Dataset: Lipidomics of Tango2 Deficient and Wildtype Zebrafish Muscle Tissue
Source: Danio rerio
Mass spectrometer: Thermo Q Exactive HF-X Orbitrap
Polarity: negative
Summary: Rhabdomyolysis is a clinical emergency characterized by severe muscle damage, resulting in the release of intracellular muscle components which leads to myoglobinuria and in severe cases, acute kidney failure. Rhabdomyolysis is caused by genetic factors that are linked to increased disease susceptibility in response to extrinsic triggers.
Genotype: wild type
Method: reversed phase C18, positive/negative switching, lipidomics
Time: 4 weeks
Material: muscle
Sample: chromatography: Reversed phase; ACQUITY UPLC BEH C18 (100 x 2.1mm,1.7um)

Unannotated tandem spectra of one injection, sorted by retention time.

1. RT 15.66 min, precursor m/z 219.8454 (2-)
60.597,0.5
129.867,0.6
159.893,0.7
160.842,8.8
166.867,0.7
184.876,1.1
201.835,2.7
201.879,1.1
202.887,1.3
219.845,100.0

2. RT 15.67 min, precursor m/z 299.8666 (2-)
68.995,11.6
112.985,27.0
217.355,11.4
219.846,23.2
221.842,44.0
248.867,19.5
260.886,12.9
261.893,44.1
262.882,30.3
263.890,100.0

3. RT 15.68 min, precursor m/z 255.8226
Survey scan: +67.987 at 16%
112.985,1.6
217.850,2.1
219.845,100.0
255.822,1.6

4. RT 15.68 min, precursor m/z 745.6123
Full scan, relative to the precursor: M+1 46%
60.953,84.7
78.958,37.9
143.866,32.0
203.225,35.4
281.249,100.0
282.252,57.7
318.323,33.5
459.684,31.5
711.819,88.5
711.947,67.2

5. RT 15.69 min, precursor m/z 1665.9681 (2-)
116.391,18.6
182.907,17.9
211.964,19.0
218.015,100.0
1697.525,19.3

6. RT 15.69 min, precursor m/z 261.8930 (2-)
99.925,13.9
153.869,15.8
160.842,100.0
219.845,77.2
223.839,44.4
228.903,16.8
242.919,16.9
243.810,14.5
246.869,33.4
261.893,41.6

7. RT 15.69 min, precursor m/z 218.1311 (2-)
127.869,100.0
128.877,10.1
145.027,7.6
158.847,15.9
159.860,33.4
170.987,14.9
174.989,26.6
178.993,8.7
198.982,14.1
199.000,10.8

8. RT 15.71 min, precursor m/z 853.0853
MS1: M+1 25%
60.943,9.0
60.946,14.2
65.015,10.2
88.124,9.0
171.806,11.0
213.015,22.1
313.388,10.0
783.803,9.6
853.088,100.0

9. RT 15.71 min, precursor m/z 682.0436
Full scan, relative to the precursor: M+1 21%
60.942,11.4
143.011,20.3
160.838,4.3
213.014,43.1
229.010,5.4
239.012,7.3
453.033,100.0
626.295,4.2
650.047,6.2
682.043,51.2

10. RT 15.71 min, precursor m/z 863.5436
66.884,42.3
111.079,40.3
132.897,44.8
191.068,45.9
213.013,100.0
215.761,86.8
301.710,86.1
366.720,41.9
469.000,45.7
683.293,53.8

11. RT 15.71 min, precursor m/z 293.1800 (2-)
60.650,2.0
96.959,57.0
193.159,2.7
217.451,2.6
217.476,6.7
244.982,2.2
249.186,2.0
252.990,5.6
272.997,5.0
293.180,100.0

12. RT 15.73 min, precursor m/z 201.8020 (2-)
141.868,1.6
159.893,7.8
164.836,100.0
165.836,1.0
166.833,30.9
201.802,88.8
219.845,1.4

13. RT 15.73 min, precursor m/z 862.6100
128.834,24.9
133.982,24.9
146.079,21.4
213.015,38.5
216.979,82.8
217.005,100.0
228.056,27.0
788.442,30.4

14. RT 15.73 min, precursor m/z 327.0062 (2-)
60.945,4.3
69.945,1.8
238.990,2.0
240.989,2.8
278.986,2.3
286.991,11.7
301.704,5.2
307.002,25.6
309.244,2.1
327.006,100.0

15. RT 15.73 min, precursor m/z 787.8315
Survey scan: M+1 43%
215.219,100.0
281.250,8.0
283.265,9.7
383.689,9.2
391.439,7.0
393.881,8.7
787.836,35.0

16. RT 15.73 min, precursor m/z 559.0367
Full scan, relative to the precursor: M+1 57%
126.015,1.6
146.040,1.8
215.218,20.7
449.539,1.7
519.013,1.8
539.031,2.5
548.820,1.5
559.036,100.0

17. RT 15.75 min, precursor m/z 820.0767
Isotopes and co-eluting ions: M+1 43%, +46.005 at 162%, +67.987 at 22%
278.027,12.2
301.703,24.9
323.854,10.8
387.206,10.3
397.880,11.3
752.673,12.2
820.077,100.0

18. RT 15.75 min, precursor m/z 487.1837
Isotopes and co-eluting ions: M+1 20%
60.944,8.1
60.947,8.2
73.040,74.8
85.040,7.1
85.089,5.6
173.059,9.6
259.107,100.0
301.708,11.2
330.108,5.1
487.184,55.4

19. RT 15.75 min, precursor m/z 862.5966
66.032,9.9
213.014,13.5
215.913,100.0
215.938,15.8

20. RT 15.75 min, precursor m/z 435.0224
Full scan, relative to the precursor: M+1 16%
56.086,0.6
98.058,0.7
327.005,2.3
347.013,3.0
354.981,0.8
367.016,1.2
374.995,0.8
395.002,1.4
415.012,2.2
435.023,100.0

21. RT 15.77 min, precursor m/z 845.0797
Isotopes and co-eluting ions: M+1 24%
60.944,34.5
60.948,17.0
310.942,16.1
368.423,15.9
473.139,16.7
702.753,20.7
702.872,19.0
845.068,100.0

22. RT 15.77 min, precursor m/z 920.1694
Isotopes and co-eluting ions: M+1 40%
71.635,21.3
146.352,21.1
149.739,21.9
218.974,100.0
760.540,25.9
920.162,55.3

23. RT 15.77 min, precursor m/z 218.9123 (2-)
160.842,55.8
170.987,20.9
174.989,63.8
175.037,18.7
178.993,46.4
190.993,18.4
198.983,33.5
199.000,46.0
201.835,19.1
215.247,100.0

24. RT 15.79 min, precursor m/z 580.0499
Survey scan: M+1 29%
64.895,0.7
87.087,0.6
164.944,0.6
301.704,0.7
367.036,8.4
467.184,0.6
491.044,1.6
559.039,1.8
560.045,1.7
580.050,100.0

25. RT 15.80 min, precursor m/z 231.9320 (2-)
99.925,94.5
100.933,36.7
115.920,62.9
116.928,50.5
129.935,30.0
142.944,26.9
143.951,40.6
175.941,100.0
186.934,50.3
187.942,64.6

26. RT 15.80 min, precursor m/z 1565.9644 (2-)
117.269,43.4
139.965,33.6
244.027,38.5
285.165,37.8
301.660,100.0
701.639,68.1
895.918,40.5

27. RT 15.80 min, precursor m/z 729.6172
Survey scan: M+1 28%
56.300,8.0
58.423,7.6
60.851,18.9
125.472,7.5
134.178,7.4
165.673,7.6
198.892,8.4
215.318,14.9
215.343,100.0
706.551,8.8

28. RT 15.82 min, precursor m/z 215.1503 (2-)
125.872,100.0
126.880,6.4
128.995,12.3
157.862,26.6
159.042,10.3
166.992,25.5
182.859,51.3
194.988,41.3
195.006,9.5
219.084,18.5

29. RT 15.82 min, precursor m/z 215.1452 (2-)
125.873,100.0
128.995,9.8
157.863,29.6
159.043,9.9
166.992,32.0
182.860,54.1
194.988,52.8
195.005,11.5
219.060,13.4
219.091,12.0

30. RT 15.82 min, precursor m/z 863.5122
68.091,44.9
141.118,41.3
213.014,100.0
301.705,84.1
528.927,59.2
529.963,41.2
779.523,59.2

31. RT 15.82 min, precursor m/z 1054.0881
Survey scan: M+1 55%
255.037,19.7
588.322,23.3
703.430,43.1
782.124,20.2
1054.084,100.0

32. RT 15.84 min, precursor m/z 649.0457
60.949,3.7
213.015,2.5
215.005,4.5
215.031,14.3
347.015,3.6
434.960,1.9
435.023,19.9
580.049,2.3
629.035,3.5
649.046,100.0

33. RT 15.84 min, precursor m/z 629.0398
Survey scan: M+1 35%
101.067,1.3
169.842,1.6
213.185,1.3
218.958,5.9
276.175,1.2
521.020,1.5
629.039,100.0

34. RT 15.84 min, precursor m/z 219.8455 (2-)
60.946,0.8
129.866,1.3
143.898,0.8
159.893,1.1
160.842,12.5
184.876,1.3
201.835,2.7
201.879,0.7
202.887,1.6
219.845,100.0

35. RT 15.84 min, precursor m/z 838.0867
152.995,25.0
218.908,100.0
284.269,26.7
614.056,31.9
783.744,26.7
838.081,64.8

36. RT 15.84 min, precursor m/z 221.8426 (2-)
118.899,1.8
121.028,2.1
154.992,1.6
162.839,17.0
176.836,6.2
176.905,1.8
203.832,2.3
218.874,1.2
218.900,2.3
221.842,100.0

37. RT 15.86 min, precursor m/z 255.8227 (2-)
112.985,1.5
217.849,1.9
218.085,1.3
219.845,100.0
255.822,1.9

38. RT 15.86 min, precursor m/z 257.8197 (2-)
60.944,1.3
99.925,1.1
203.831,2.0
219.845,40.8
221.842,100.0
257.819,2.3

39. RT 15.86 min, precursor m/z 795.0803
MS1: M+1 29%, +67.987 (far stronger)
60.943,47.4
60.947,31.9
139.977,20.8
213.015,27.7
283.338,23.5
701.329,36.1
795.079,100.0

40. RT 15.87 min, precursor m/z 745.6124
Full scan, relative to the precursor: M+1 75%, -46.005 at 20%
57.926,16.8
73.942,19.3
218.979,100.0
222.238,20.7
281.250,55.2
504.062,22.0
662.273,21.4

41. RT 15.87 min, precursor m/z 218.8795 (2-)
132.990,28.9
154.992,23.1
160.841,96.1
170.988,60.4
174.990,100.0
178.992,61.3
190.992,36.6
198.983,72.7
199.000,79.7
201.835,32.9

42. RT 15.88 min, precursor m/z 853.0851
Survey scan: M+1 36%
60.943,22.7
60.946,13.4
74.928,10.0
92.983,10.2
134.946,10.3
213.014,24.0
229.959,9.8
469.422,11.0
701.579,13.5
853.089,100.0

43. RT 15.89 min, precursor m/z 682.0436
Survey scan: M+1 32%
143.011,26.5
213.014,46.1
229.010,7.7
393.080,4.8
453.034,100.0
650.055,10.4
682.041,51.5

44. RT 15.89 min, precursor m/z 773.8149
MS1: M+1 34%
60.946,69.6
188.970,27.1
216.966,29.2
301.704,100.0
309.978,31.4
516.873,27.4
565.030,28.8
702.017,57.1
773.814,76.9

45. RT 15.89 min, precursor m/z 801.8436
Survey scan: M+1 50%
55.973,15.7
60.940,39.4
150.052,19.9
301.706,37.4
310.737,17.7
387.682,18.6
583.953,21.9
702.002,40.0
801.842,100.0

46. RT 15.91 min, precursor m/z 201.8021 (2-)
141.868,1.5
155.886,1.0
159.893,17.0
164.836,100.0
166.833,29.2
201.802,83.1
219.845,1.7

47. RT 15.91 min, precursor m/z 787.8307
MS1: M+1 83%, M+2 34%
59.836,11.4
60.786,26.9
73.147,12.0
74.772,11.1
126.907,11.6
211.279,11.0
215.730,100.0
215.756,46.9
301.657,24.6
787.830,72.7

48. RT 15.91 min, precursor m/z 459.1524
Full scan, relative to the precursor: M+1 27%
154.189,3.0
215.948,32.1
245.091,100.0
285.118,3.1
338.176,3.5
395.950,2.9
398.986,3.1
418.982,2.7
438.997,3.5
459.153,26.6

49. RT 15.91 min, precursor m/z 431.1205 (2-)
60.654,8.9
173.058,44.9
187.098,7.6
199.037,71.8
217.405,44.9
231.075,100.0
380.334,7.4
390.997,20.9
411.004,25.7
431.120,11.7

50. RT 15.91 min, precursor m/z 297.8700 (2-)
134.894,6.1
217.381,5.0
217.407,4.5
219.845,39.6
228.903,3.9
242.918,3.4
246.869,18.3
260.885,26.9
261.893,100.0
297.871,3.2

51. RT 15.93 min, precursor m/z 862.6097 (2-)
60.945,100.0
66.812,43.0
68.184,40.5
97.487,45.6
150.743,42.5
213.014,92.0
269.866,41.3
424.792,46.9
488.997,41.0
702.139,69.3

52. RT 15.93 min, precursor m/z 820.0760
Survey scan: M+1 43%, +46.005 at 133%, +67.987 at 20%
60.941,22.0
60.944,17.5
126.070,11.9
197.103,14.4
445.541,13.7
493.863,12.2
601.669,14.7
702.223,19.5
820.079,100.0

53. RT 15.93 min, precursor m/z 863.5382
113.006,63.6
146.011,58.5
213.015,100.0
249.915,55.8

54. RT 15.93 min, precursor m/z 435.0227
215.907,5.1
307.000,0.6
327.006,2.5
347.014,2.3
354.985,0.6
367.018,0.8
395.010,0.8
415.013,2.5
435.023,100.0

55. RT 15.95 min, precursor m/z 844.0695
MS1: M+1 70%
113.907,41.4
218.971,100.0
218.996,92.1
844.074,58.0

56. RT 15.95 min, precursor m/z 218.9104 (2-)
60.812,18.0
160.841,55.0
170.987,22.9
174.990,61.4
175.038,12.9
178.993,31.1
190.992,18.4
198.982,26.2
198.999,40.0
215.565,100.0

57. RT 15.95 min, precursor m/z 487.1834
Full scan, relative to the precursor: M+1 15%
73.040,65.6
85.040,6.0
173.057,5.8
215.250,66.0
259.107,100.0
259.135,8.5
282.995,4.7
304.083,5.9
467.351,6.0
487.184,57.1

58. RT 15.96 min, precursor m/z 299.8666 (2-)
112.985,22.1
217.366,15.2
219.846,20.1
221.842,46.4
246.870,10.4
248.866,20.2
260.885,13.1
261.893,42.2
262.882,26.4
263.890,100.0

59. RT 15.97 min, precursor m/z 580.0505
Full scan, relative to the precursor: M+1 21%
347.031,0.7
367.035,6.3
471.029,0.5
491.047,1.2
511.049,0.6
540.039,0.8
559.034,1.8
560.045,2.1
580.050,100.0

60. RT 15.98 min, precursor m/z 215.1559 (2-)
60.876,7.4
125.872,100.0
126.880,9.3
128.995,12.5
157.862,32.3
159.042,7.9
166.993,25.3
182.859,41.7
194.988,43.4
195.006,8.2

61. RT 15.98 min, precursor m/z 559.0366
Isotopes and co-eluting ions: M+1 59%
54.959,1.6
60.944,2.8
60.947,2.3
98.032,1.7
113.008,1.8
539.034,2.3
559.036,100.0

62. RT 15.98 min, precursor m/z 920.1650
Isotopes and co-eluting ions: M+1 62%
198.822,42.3
219.069,45.0
301.706,77.1
524.849,43.2
527.262,37.5
702.911,100.0
896.555,43.5
920.161,72.3

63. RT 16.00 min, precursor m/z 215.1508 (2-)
60.859,7.6
125.873,100.0
128.995,7.4
153.128,6.6
157.863,32.7
159.043,8.5
166.992,20.3
182.860,32.2
194.987,32.3
195.006,7.2

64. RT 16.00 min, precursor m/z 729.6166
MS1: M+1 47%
60.943,88.9
60.946,100.0
87.012,45.5
253.054,51.2
363.679,59.7
702.425,92.2

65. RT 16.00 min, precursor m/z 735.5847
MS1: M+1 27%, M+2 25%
123.042,25.6
218.972,100.0
218.999,50.8
450.890,29.0

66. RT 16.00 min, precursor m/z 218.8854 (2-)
60.593,20.9
132.990,22.0
158.893,25.7
160.841,94.8
170.987,45.5
174.989,100.0
178.992,43.9
190.992,33.4
198.983,52.6
198.999,69.6

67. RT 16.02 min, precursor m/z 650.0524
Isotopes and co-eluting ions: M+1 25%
60.946,4.3
60.949,6.2
115.063,2.9
213.014,17.9
215.027,43.4
287.768,2.6
293.741,2.9
435.024,7.8
436.027,8.5
650.051,100.0

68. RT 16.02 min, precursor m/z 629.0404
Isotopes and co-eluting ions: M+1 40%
98.021,1.4
218.945,3.0
218.971,2.7
270.955,1.1
481.014,1.8
609.037,1.8
629.039,100.0

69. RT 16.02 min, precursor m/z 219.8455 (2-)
60.646,0.8
129.867,1.9
143.898,0.9
159.893,1.2
160.842,15.1
184.876,1.3
201.834,2.7
202.887,1.7
217.569,1.4
219.846,100.0

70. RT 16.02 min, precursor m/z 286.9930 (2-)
60.944,4.7
216.988,3.2
218.986,4.4
226.991,4.1
236.995,4.6
246.998,8.1
266.984,24.5
286.992,100.0
301.704,6.9
305.004,3.1

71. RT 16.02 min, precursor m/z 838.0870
60.940,78.1
64.987,43.9
272.946,32.9
701.944,71.0
838.087,100.0

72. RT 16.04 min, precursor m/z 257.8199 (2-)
60.945,1.7
203.831,1.1
219.821,1.1
219.846,45.4
221.842,100.0
257.820,2.4

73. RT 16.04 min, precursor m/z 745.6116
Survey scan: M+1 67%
90.053,43.1
148.129,42.8
218.890,98.8
218.914,87.4
255.235,51.3
281.249,100.0
332.928,45.9
686.459,63.3

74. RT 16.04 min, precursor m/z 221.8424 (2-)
60.944,1.7
118.899,1.9
121.029,1.6
162.839,20.3
176.836,6.4
186.872,1.3
203.832,2.7
204.883,1.2
219.846,1.2
221.842,100.0

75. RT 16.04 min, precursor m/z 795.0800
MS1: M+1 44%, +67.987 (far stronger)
60.952,62.7
481.221,36.2
710.872,55.2
711.012,57.5
754.095,30.4
795.080,100.0

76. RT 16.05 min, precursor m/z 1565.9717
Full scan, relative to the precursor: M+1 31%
142.638,26.9
151.030,33.9
229.301,27.5
237.169,29.5
301.709,100.0
394.481,28.8
542.377,28.5
711.128,94.8
1406.698,35.8

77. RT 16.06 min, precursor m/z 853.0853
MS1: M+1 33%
60.945,24.1
213.015,16.8
301.706,16.7
515.403,9.1
701.512,10.1
853.090,100.0

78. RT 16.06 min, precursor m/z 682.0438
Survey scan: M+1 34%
143.011,18.3
168.129,3.9
213.014,38.7
218.133,22.7
229.011,6.4
453.034,100.0
650.057,8.6
665.181,3.8
682.045,45.7

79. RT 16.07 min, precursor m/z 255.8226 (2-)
112.985,2.0
201.834,1.6
217.478,2.7
217.850,2.1
219.845,100.0
255.821,2.1

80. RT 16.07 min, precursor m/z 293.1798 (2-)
55.237,1.6
60.944,3.9
89.788,1.4
92.995,1.6
96.959,48.2
178.993,2.0
249.151,1.6
252.988,6.3
272.996,7.1
293.180,100.0

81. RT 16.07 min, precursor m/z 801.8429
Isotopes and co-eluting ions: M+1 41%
60.942,78.9
179.182,27.7
255.235,31.2
287.296,29.3
701.466,32.1
701.576,36.5
801.842,100.0

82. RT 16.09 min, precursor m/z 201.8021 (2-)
141.868,1.4
159.893,14.6
160.892,1.1
164.836,100.0
166.833,29.6
201.802,81.3
215.946,2.7
219.845,1.7

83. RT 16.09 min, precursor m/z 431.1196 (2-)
173.058,40.7
199.038,75.4
217.387,12.9
217.413,32.3
231.010,9.8
231.075,100.0
370.997,8.0
390.994,24.4
411.004,25.7
431.122,16.3

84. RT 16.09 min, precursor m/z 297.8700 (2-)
134.894,4.5
210.892,2.6
218.729,7.2
219.845,38.7
228.903,3.4
242.918,3.5
246.869,21.5
260.885,24.8
261.893,100.0
297.870,3.1

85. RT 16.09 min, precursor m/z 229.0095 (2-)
80.916,23.4
99.925,6.7
100.925,6.7
125.872,2.2
182.829,1.7
188.997,2.9
204.884,2.5
209.003,4.3
218.706,2.2
229.010,100.0

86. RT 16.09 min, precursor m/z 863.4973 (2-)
60.941,100.0
68.803,31.2
150.527,32.8
193.538,34.4
213.015,91.1
646.161,36.8
702.337,72.2

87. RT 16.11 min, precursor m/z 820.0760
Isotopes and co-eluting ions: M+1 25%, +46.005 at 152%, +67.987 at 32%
60.943,19.8
60.950,21.3
558.171,16.4
618.044,16.9
701.770,18.6
711.552,17.9
820.078,100.0

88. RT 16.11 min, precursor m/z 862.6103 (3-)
215.319,100.0
284.053,7.2
422.933,7.1
649.054,9.6
806.472,8.5
1594.812,7.6
2301.304,8.8

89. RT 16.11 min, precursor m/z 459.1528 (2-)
60.767,6.2
101.772,3.6
215.902,12.2
215.929,20.2
245.091,100.0
245.119,5.9
263.861,3.9
348.831,3.7
398.984,4.6
459.152,23.6

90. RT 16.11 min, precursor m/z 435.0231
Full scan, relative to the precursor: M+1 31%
215.908,5.1
306.998,0.8
327.007,2.1
347.013,2.7
374.992,1.0
395.002,1.0
415.021,2.2
435.023,100.0

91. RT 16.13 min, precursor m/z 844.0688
60.068,32.0
96.005,25.7
123.156,25.4
218.975,100.0
219.000,55.4
743.966,29.2
844.061,61.2

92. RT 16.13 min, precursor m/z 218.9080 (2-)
60.811,34.3
160.842,79.1
170.987,38.1
174.990,68.0
178.992,36.4
190.992,27.2
198.982,50.5
198.998,56.0
215.555,100.0
215.581,38.3

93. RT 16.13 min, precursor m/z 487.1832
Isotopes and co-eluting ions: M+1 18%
66.913,5.5
73.040,78.2
85.040,13.6
107.972,5.7
173.057,7.5
255.715,5.9
259.107,100.0
426.996,6.3
487.184,69.9

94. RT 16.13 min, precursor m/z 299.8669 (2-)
112.985,22.5
215.327,23.5
219.845,16.1
221.843,42.4
246.870,10.9
248.867,17.7
260.885,10.0
261.893,45.4
262.882,23.6
263.890,100.0

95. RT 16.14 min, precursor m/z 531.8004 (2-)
60.850,36.7
99.925,26.0
215.315,86.5
215.341,87.1
267.787,27.6
281.804,19.3
329.823,21.2
343.805,59.6
401.809,100.0
413.813,16.8

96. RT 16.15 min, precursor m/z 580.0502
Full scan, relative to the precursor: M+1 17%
98.119,0.5
116.999,0.7
248.143,0.6
269.099,0.6
347.032,0.8
367.035,8.6
491.043,1.7
559.035,2.4
560.046,1.7
580.050,100.0

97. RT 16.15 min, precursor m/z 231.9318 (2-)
99.925,86.0
100.933,40.8
115.920,56.4
116.928,52.8
129.936,33.4
142.943,29.0
143.951,43.8
175.941,100.0
186.934,50.1
187.942,56.3

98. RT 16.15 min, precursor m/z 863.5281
88.997,6.4
213.013,17.7
215.245,100.0
512.087,7.4
662.000,8.9

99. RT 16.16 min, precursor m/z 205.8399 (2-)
123.877,1.7
125.872,100.0
157.863,25.7
159.884,2.2
160.842,29.3
161.849,28.9
162.893,2.6
164.895,3.6
174.860,2.3
205.840,3.2

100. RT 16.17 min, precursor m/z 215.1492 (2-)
125.872,100.0
126.880,8.2
128.995,9.1
157.862,31.1
159.043,6.8
166.993,18.0
182.859,38.2
194.987,34.5
195.006,6.7
219.085,18.8

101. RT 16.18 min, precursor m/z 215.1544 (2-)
60.857,8.2
60.860,6.4
125.872,100.0
128.995,8.7
157.863,32.6
159.042,7.7
166.992,18.8
182.858,33.8
194.988,38.9
195.006,9.6

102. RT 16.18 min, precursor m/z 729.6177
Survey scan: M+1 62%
60.945,100.0
84.900,33.0
191.244,33.6
229.746,35.6
251.888,36.6
266.257,36.9
703.272,65.6

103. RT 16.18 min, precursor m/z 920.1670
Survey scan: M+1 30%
87.121,44.1
157.948,44.3
269.912,43.0
277.707,43.0
703.349,95.8
877.599,44.6
883.155,42.9
920.170,100.0

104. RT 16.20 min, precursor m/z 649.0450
60.948,3.5
213.015,3.0
215.009,7.4
215.035,11.5
387.024,1.9
435.023,18.4
532.208,1.8
580.051,1.8
629.041,3.5
649.047,100.0

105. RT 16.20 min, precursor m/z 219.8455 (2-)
60.945,1.3
129.867,1.8
143.899,0.8
158.885,1.1
159.893,1.6
160.842,15.7
184.876,1.1
201.835,2.2
202.887,1.3
219.845,100.0

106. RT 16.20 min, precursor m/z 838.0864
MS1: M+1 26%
191.022,14.8
215.213,84.9
215.239,100.0
256.041,13.2
351.191,13.1
428.968,15.0
477.811,13.8
614.384,16.7
715.210,13.8
838.083,30.5

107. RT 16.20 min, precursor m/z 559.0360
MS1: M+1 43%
54.043,1.4
188.166,1.3
215.200,6.7
215.227,13.8
319.782,1.4
353.210,1.7
431.008,2.2
499.007,1.6
539.018,2.2
559.036,100.0

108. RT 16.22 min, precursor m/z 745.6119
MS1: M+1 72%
60.945,100.0
65.972,28.8
281.248,78.0
303.676,35.8
392.655,34.9
434.337,30.9
702.056,37.3

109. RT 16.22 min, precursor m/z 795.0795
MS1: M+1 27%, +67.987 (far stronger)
60.941,42.7
60.944,41.3
213.017,26.1
389.741,23.8
603.048,22.1
795.083,100.0

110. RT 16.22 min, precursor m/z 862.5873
60.944,67.0
127.935,34.2
186.117,34.2
213.015,100.0
474.754,35.4
486.546,35.5
702.220,59.5

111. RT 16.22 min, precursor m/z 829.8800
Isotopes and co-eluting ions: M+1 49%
78.081,38.8
119.907,30.2
199.816,31.5
218.889,80.5
218.915,87.2
240.088,32.1
248.927,38.4
617.934,32.8
650.054,38.3
829.871,100.0

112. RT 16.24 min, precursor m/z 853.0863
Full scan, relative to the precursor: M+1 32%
59.937,8.1
60.945,24.3
61.988,8.1
78.958,8.3
87.979,8.2
170.102,8.9
213.015,18.7
701.875,14.1
750.248,9.4
853.089,100.0

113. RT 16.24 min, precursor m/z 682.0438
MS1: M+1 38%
60.943,9.7
143.011,23.4
163.888,4.2
213.014,42.0
229.010,5.4
239.011,5.6
403.037,4.5
453.034,100.0
650.054,4.4
682.045,40.9

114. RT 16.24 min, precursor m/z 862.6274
73.026,36.1
96.946,34.6
97.067,36.3
213.015,100.0
281.721,43.4
359.066,39.3
363.946,36.5
707.978,41.7
735.578,41.0

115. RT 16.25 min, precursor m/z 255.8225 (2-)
112.985,1.8
201.835,2.1
202.887,1.0
217.850,2.0
218.117,2.7
219.845,100.0
255.821,1.2

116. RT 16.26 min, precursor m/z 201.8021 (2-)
141.867,1.5
158.892,1.3
159.893,25.2
164.836,100.0
166.833,30.2
201.802,85.3
215.933,1.2
215.960,1.5
219.845,1.7

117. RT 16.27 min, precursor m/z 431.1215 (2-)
60.625,9.8
171.057,8.9
173.058,47.4
199.038,72.1
218.099,31.6
231.009,9.5
231.075,100.0
390.993,24.1
411.006,33.7
431.124,13.6

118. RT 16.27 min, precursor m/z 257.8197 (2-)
60.676,1.1
99.925,1.1
203.832,1.8
216.999,4.8
219.845,42.7
221.842,100.0
257.821,2.9
